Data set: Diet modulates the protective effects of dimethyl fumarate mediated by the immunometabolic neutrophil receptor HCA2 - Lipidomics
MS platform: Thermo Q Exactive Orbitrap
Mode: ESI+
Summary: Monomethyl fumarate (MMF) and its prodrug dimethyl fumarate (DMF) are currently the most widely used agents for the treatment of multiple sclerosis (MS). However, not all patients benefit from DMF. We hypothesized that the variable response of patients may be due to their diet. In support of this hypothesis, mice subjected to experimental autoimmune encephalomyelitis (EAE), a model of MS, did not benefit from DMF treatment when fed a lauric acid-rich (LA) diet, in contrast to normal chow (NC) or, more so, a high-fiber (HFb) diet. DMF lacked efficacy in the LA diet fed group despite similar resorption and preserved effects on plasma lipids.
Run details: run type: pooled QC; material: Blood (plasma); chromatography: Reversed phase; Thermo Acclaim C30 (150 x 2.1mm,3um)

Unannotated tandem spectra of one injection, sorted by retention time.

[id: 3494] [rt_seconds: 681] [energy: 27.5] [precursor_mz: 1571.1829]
146.9819  45
184.0739  1000
$$$$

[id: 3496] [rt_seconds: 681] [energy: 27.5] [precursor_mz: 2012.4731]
146.7567  88
146.9823  550
177.4124  86
184.0737  447
260.6218  101
281.8570  124
505.1613  137
603.5353  281
625.5162  1000
626.5242  391
628.8687  129
661.2277  148
749.5146  561
750.5162  288
808.5844  578
809.5975  210
1406.6808  155
$$$$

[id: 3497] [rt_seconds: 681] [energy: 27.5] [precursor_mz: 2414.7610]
189.5896  99
190.8882  101
520.3867  158
603.5375  214
625.5164  1000
626.5259  506
627.5359  191
749.5199  641
750.5217  345
808.5856  968
809.5973  416
889.4782  180
974.8387  184
1076.7407  191
$$$$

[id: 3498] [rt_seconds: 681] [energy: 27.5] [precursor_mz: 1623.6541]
125.0001  42
146.9822  211
184.0739  1000
185.0773  50
603.5381  42
625.5183  219
626.5255  103
749.3950  40
749.5170  126
808.5842  113
809.5964  47
$$$$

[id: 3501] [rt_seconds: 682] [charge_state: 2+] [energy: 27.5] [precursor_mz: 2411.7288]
605.4805  191
625.5203  603
626.5225  361
749.5062  401
785.8375  209
808.5877  1000
809.5918  604
1125.4232  222
1898.4446  221
2421.7808  221
2872.9570  280
2984.9954  210
2986.1545  247
3297.6965  247
4693.4609  255
$$$$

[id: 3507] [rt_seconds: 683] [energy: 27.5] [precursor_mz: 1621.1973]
120.6108  74
124.2864  75
146.9823  746
184.0738  1000
191.3424  80
198.0885  104
286.1964  94
314.8681  105
340.6411  100
355.5435  103
414.8131  118
625.5175  587
626.5225  383
651.5367  301
749.5117  251
750.5121  265
775.5397  172
1514.6530  169
$$$$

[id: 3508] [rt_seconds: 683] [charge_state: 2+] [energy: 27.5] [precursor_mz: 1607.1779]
538.9760  86
542.3298  80
545.4540  75
599.8907  77
603.5389  243
604.5416  128
625.5175  865
626.5227  277
637.5316  74
638.5198  99
649.5176  297
650.5175  119
651.5295  101
704.7377  82
749.5114  680
750.5159  331
773.5121  106
774.5154  99
808.5859  1000
809.5882  410
832.5880  172
1108.3856  92
1370.0437  87
1637.9984  104
1675.2874  101
1882.9395  90
$$$$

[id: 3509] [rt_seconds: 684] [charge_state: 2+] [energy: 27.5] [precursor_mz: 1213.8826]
198.0898  72
355.7866  57
373.7208  50
383.4424  56
534.5568  55
603.5388  160
604.5475  67
625.5184  1000
626.5225  247
630.4024  69
648.5776  82
649.5151  509
650.5214  136
749.5125  465
750.5123  247
773.5182  214
774.5204  77
808.5833  584
809.5924  243
832.5848  301
833.5886  82
1321.4213  71
$$$$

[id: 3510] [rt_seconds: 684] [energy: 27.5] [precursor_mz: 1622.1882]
146.9823  124
184.0739  1000
223.7389  42
292.6194  40
603.5322  53
625.5240  134
626.5269  79
651.5285  49
652.5390  73
808.5897  81
1266.3861  58
1505.7478  52
$$$$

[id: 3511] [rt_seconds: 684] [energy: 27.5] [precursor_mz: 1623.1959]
124.9999  59
146.9816  191
184.0737  1000
185.0770  56
229.7860  53
280.8716  45
603.5360  65
604.5371  88
625.5221  229
626.5274  93
749.5156  112
808.5870  134
826.4423  58
922.2548  56
1041.8014  62
1283.7374  67
1451.8242  60
1486.8809  58
$$$$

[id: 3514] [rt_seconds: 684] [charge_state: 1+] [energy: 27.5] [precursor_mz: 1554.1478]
184.0739  1000
786.6022  52
$$$$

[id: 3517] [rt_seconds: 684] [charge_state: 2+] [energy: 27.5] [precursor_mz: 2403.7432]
406.4670  186
520.1797  191
596.4391  217
625.5212  631
749.5147  461
750.5181  220
802.2228  218
808.5778  1000
809.5888  252
931.3412  201
983.3944  227
1693.2800  224
1972.4890  230
2479.3066  265
3316.9302  282
$$$$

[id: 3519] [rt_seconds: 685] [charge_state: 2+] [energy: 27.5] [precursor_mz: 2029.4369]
370.8850  147
545.0730  151
554.1912  185
624.7343  155
625.5219  646
626.5253  270
682.3996  167
749.5170  655
750.5247  290
808.5830  1000
809.5875  318
1423.6295  190
2243.6479  246
$$$$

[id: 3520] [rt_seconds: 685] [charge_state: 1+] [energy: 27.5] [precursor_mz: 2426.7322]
179.6420  233
393.1645  268
533.2194  385
597.5963  293
603.5303  344
625.5190  1000
625.6202  317
627.0593  354
749.5083  444
750.5157  388
808.5872  669
809.5947  648
$$$$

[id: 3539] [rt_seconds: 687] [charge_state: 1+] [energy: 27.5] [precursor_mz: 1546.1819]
184.0740  1000
185.0771  64
558.4368  48
1098.0833  69
$$$$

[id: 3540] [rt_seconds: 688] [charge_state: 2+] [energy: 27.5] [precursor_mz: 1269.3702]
220.5121  53
603.5391  221
625.5195  576
626.5267  177
720.0912  76
749.5076  563
750.5170  151
808.5832  1000
808.7106  77
809.5928  285
1139.0288  87
$$$$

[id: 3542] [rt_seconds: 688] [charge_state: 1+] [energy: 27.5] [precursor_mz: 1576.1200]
137.4056  48
146.9818  222
147.7726  40
148.4088  42
166.3464  42
184.0738  1000
185.0770  168
186.0787  89
305.9362  57
372.3734  62
603.5399  70
625.5163  333
698.1433  63
749.5158  207
808.5892  183
1070.0542  77
1420.3036  88
$$$$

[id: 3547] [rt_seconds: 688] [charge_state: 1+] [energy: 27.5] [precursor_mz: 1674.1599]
146.9816  590
258.7366  196
392.1885  204
625.5228  1000
749.5109  496
808.5915  634
1491.7380  315
$$$$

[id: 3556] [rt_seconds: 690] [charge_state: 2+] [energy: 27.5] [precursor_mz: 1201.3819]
198.0898  59
603.5374  133
604.5378  48
625.5190  1000
626.5220  266
749.5116  609
750.5166  222
808.5843  638
809.5907  222
$$$$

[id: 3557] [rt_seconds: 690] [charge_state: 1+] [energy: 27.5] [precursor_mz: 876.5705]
86.0967  374
91.9506  44
146.9822  1000
465.2387  46
603.5364  277
625.5184  883
749.5117  425
808.5852  271
$$$$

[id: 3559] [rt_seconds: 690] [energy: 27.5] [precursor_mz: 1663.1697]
146.9822  735
155.8105  82
197.2666  102
231.0509  106
262.4041  111
275.6124  116
303.5673  123
456.6880  148
522.7623  161
603.5388  331
604.5419  243
625.5169  1000
626.5222  481
704.5206  143
749.5155  726
750.5170  395
808.5853  912
809.5923  449
1586.6349  187
$$$$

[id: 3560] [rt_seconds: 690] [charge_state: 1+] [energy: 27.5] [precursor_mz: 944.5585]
72.0629  46
80.8841  47
86.0966  295
91.9489  274
91.9551  118
117.8470  49
146.9821  1000
603.5354  185
625.5188  892
749.5103  433
798.0344  61
808.5803  312
879.7479  57
$$$$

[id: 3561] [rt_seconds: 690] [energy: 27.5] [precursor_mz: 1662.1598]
136.3667  58
146.9597  49
146.9815  399
150.8808  60
174.4077  73
198.0894  82
220.2713  80
234.7907  74
316.6477  75
542.4778  90
603.5353  231
625.5182  1000
749.5157  477
808.5848  647
1485.0337  140
1572.9460  134
$$$$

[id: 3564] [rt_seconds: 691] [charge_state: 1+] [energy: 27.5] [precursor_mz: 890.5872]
86.0965  361
91.9520  444
146.9823  1000
150.1432  133
178.8122  99
180.9752  116
228.9003  121
603.5334  341
625.5177  792
749.5064  341
799.3371  131
808.5840  234
$$$$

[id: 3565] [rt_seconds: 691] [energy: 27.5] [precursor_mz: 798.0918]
184.0739  1000
185.0774  118
$$$$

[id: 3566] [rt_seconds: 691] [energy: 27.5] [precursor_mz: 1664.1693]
146.9815  944
151.1555  152
155.4330  171
241.5438  278
392.8455  247
625.5197  1000
626.5193  715
749.5135  660
750.5160  617
808.5917  498
809.5861  650
1444.4008  338
1490.9518  338
$$$$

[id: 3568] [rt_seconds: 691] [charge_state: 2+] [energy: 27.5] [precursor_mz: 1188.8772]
177.0634  195
196.5739  186
201.5638  184
331.5313  240
410.4571  276
456.1960  334
541.7440  259
603.5417  290
625.5186  407
749.5164  442
808.5914  1000
1068.2754  328
$$$$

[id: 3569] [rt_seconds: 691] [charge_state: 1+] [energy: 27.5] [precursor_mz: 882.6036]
91.9491  1000
91.9552  664
129.9077  302
654.9528  327
848.5953  382
$$$$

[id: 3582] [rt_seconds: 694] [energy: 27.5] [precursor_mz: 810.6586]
86.0966  59
146.9821  61
184.0739  1000
$$$$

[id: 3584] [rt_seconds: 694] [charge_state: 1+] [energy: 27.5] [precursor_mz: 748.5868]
184.0740  1000
$$$$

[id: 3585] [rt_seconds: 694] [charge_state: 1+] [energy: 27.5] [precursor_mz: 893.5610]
77.9100  97
86.0966  424
91.9534  415
118.0723  92
146.9825  1000
183.1186  83
230.7688  89
242.8562  93
446.1729  108
460.4588  94
498.2809  100
502.3151  95
507.5505  93
536.7316  91
603.5331  296
625.5214  722
710.5731  269
749.5115  506
808.5798  373
$$$$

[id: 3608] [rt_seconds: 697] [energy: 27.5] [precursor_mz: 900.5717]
86.0967  190
91.1194  81
91.9488  296
142.9102  89
146.9822  437
397.3616  108
649.5158  1000
717.3898  112
758.4482  120
773.5062  306
$$$$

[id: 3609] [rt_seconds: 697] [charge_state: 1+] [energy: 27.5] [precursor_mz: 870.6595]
86.0970  86
91.9517  260
146.9830  98
184.0739  1000
687.5306  137
$$$$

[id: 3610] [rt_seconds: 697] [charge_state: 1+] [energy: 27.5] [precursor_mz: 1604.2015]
113.4917  179
120.2808  188
126.1145  193
146.9820  854
147.3249  225
184.0744  801
193.0636  253
198.9316  282
252.8654  289
625.5263  458
675.5409  518
676.5444  1000
677.5432  691
759.5367  465
800.5449  612
808.5916  863
1119.7332  449
1531.3986  451
$$$$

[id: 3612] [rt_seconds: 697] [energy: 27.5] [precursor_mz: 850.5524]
86.0967  229
91.9492  139
146.9824  157
162.9563  162
184.0739  1000
185.0774  124
186.0785  45
215.9886  44
238.2583  42
407.9578  41
447.4706  42
599.4975  129
723.4966  53
741.2990  41
768.5948  43
$$$$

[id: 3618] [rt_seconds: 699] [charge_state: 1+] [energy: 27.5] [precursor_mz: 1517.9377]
116.9386  210
131.0811  196
138.4694  215
146.9819  287
166.1138  230
184.0742  1000
192.7206  224
338.0541  212
394.6162  241
399.9699  240
422.3100  250
942.0259  249
1281.9501  274
1451.4092  282
$$$$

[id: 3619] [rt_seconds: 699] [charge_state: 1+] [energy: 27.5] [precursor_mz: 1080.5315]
75.9665  207
84.9424  211
91.1160  185
91.9512  1000
146.9818  245
219.0068  221
304.1442  204
417.9651  246
623.0193  273
625.5117  423
1059.2738  246
$$$$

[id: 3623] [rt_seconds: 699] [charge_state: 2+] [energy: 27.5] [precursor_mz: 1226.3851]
177.1523  125
206.4612  138
222.8764  147
225.6987  163
239.8336  157
350.3560  157
524.3257  220
610.9550  224
625.5227  763
651.5307  206
675.5378  1000
749.5110  534
799.5335  541
808.5811  372
858.6045  345
1439.9312  224
2354.1736  266
$$$$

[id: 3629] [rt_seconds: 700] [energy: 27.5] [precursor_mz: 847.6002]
86.0967  96
91.9514  123
146.9822  114
184.0739  1000
185.0775  76
664.5338  111
$$$$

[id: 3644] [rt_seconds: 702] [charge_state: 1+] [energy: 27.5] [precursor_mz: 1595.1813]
136.6526  127
143.5476  122
146.9820  915
184.0741  1000
200.7490  155
342.1262  218
445.3583  227
519.8754  230
625.5218  448
626.5309  298
750.5256  385
1455.7083  327
1466.4587  310
$$$$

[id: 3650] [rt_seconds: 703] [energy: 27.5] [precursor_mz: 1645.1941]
146.6093  56
146.9821  706
184.0740  187
198.0894  114
217.2480  61
250.3751  73
469.2694  77
491.2538  90
603.5364  120
604.5448  82
625.5175  500
626.5215  200
649.5224  120
651.5375  389
652.5340  116
653.5532  131
675.5334  1000
676.5374  593
749.5131  268
750.5146  126
775.5263  119
799.5291  399
800.5331  181
808.5872  281
809.5917  104
858.6068  258
859.6121  116
1079.3922  105
$$$$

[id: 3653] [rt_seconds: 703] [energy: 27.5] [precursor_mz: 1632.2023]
124.1668  47
145.6068  55
146.9005  53
146.9819  272
147.1205  50
161.3400  61
184.0738  1000
198.0901  114
203.7386  61
205.6780  58
316.4878  66
591.5504  103
613.5209  212
651.5394  213
675.5323  393
721.8257  92
799.5358  211
$$$$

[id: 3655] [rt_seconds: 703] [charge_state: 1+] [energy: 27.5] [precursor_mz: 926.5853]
75.0591  50
86.0967  240
146.9823  386
653.5531  115
675.5345  1000
799.5270  341
858.5986  171
$$$$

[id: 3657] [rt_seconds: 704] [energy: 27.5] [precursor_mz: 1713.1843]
123.7144  128
146.9815  714
147.7265  142
279.6964  199
329.5502  227
566.2809  268
651.5449  474
675.5358  1000
676.5398  650
775.5374  300
799.5219  625
800.5345  302
$$$$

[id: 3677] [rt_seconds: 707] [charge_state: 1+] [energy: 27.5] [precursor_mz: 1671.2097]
146.9821  566
184.0736  91
198.0896  111
629.5502  143
630.5570  87
651.5353  787
652.5376  412
653.5449  140
654.5560  75
675.5344  1000
676.5374  535
775.5276  346
776.5288  200
799.5267  440
800.5305  241
834.6045  259
835.6016  201
858.6004  193
859.6049  151
$$$$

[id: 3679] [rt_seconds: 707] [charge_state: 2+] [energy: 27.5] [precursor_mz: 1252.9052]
198.0896  50
629.5562  159
651.5339  1000
651.6368  50
652.5382  282
653.5520  113
654.5571  43
675.5348  734
676.5362  302
677.5493  45
775.5247  658
776.5237  214
799.5286  382
800.5345  107
834.6018  609
835.6030  201
858.5971  261
859.6030  116
862.5096  40
999.6210  40
1052.5403  41
1131.4751  40
2338.2234  52
$$$$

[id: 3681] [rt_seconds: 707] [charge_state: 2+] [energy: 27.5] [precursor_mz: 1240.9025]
184.0749  44
491.2587  58
625.5208  85
629.5504  212
651.5333  1000
652.5408  340
653.5439  41
675.5327  132
676.5373  84
749.5098  68
750.5157  46
775.5278  570
776.5244  178
799.5363  44
800.5315  61
808.5937  42
834.6007  624
835.6066  217
836.6109  49
859.6187  42
$$$$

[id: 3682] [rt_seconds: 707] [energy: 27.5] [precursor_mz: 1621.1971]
124.6310  63
146.6406  69
146.9823  976
152.4262  75
176.8035  97
184.0734  479
223.5631  89
234.5690  81
271.7457  88
592.4432  124
599.5110  119
604.5409  153
625.5213  710
626.5208  301
629.5536  204
651.5339  1000
652.5380  717
749.5128  365
750.5239  340
775.5314  227
776.5319  239
808.5867  306
809.5858  284
834.6036  196
835.6039  264
938.1705  132
1156.4846  150
$$$$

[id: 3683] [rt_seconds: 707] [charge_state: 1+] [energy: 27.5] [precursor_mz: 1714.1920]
146.9819  511
198.0887  78
216.1216  70
345.9996  84
418.3295  93
477.5572  100
524.5715  91
636.4494  94
651.5323  1000
652.5392  150
675.5339  222
676.5372  156
775.5286  576
776.5372  191
834.5998  626
$$$$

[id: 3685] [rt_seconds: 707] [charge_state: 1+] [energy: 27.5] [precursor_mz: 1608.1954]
146.9824  590
162.8398  76
184.0742  1000
200.3024  96
360.4391  117
393.5699  120
445.9899  112
591.5432  237
613.5192  414
621.1947  127
651.5375  667
660.0994  161
737.5157  353
775.5279  292
796.5838  203
834.5941  169
1072.9818  148
$$$$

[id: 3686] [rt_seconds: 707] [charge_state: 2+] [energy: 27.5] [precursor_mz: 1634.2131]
321.6273  186
329.8829  168
350.4737  141
387.4949  150
455.8804  162
462.3958  172
625.5183  304
629.5587  188
651.5365  1000
652.5399  478
653.5550  218
675.5318  811
676.5401  328
695.7708  216
749.5156  358
775.5314  873
776.5330  326
799.5287  764
822.6082  356
834.6139  916
835.5963  457
858.6043  514
859.6102  284
$$$$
